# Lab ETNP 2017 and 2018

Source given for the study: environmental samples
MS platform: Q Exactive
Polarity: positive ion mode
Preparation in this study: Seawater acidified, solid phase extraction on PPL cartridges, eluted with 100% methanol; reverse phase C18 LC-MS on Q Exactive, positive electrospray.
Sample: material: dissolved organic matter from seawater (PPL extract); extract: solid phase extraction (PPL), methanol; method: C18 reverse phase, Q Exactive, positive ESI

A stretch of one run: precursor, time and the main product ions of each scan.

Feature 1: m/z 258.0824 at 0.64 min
ms2 <- data.frame(masses = c(84.9599, 104.1070, 112.0504, 126.0661, 140.0402, 155.0637, 174.9724, 211.9527, 214.1372, 216.9507, 234.9607, 241.0978, 252.9043, 258.0823),
  heights = c(6, 9, 2, 5, 15, 100, 19, 8, 21, 11, 12, 3, 5, 47))

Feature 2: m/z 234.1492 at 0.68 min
ms2 <- data.frame(masses = c(84.9596, 92.9232, 93.9658, 108.0803, 113.0594, 136.0744, 174.0906, 177.1009, 182.9563, 186.0907, 192.9386, 209.7614, 210.9524, 216.1001, 216.1378, 217.0958, 217.1320, 219.9837, 228.9594, 234.1478),
  heights = c(2, 1, 1, 1, 1, 1, 1, 1, 1, 1, 1, 1, 23, 1, 3, 1, 1, 1, 1, 100))

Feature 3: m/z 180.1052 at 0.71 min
ms2 <- data.frame(masses = c(78.9848, 84.9598, 96.9952, 102.9029, 115.0056, 120.8783, 134.0123, 157.0179, 161.9398, 162.0914, 180.1049),
  heights = c(1, 1, 17, 1, 1, 16, 1, 1, 2, 1, 100))

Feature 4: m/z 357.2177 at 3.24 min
ms2 <- data.frame(masses = c(81.0701, 95.0493, 97.0761, 110.0836, 111.0917, 112.1469, 119.0855, 195.0083, 202.0860, 248.0532, 250.1256, 292.9697, 311.1718, 322.1337, 339.1431, 342.1940, 357.2183),
  heights = c(1, 1, 1, 1, 2, 1, 1, 1, 1, 1, 1, 1, 1, 1, 1, 2, 100))

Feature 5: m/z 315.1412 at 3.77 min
ms2 <- data.frame(masses = c(81.0701, 89.9110, 93.0699, 99.0436, 105.0702, 109.0646, 111.0438, 121.1015, 125.0966, 129.0695, 133.1018, 135.0804, 137.0599, 149.0968, 157.1023, 177.0914, 201.1271, 271.9864, 280.1260, 297.1223, 297.1615, 298.0352, 298.1311, 315.1372),
  heights = c(2, 2, 3, 4, 3, 3, 3, 2, 2, 2, 2, 3, 2, 2, 2, 2, 2, 2, 3, 5, 3, 2, 4, 100))

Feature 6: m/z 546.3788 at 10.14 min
ms2 <- data.frame(masses = c(89.0598, 100.1121, 126.9853, 184.0733, 308.7701, 352.9254, 546.3781),
  heights = c(9, 7, 6, 10, 6, 6, 100))
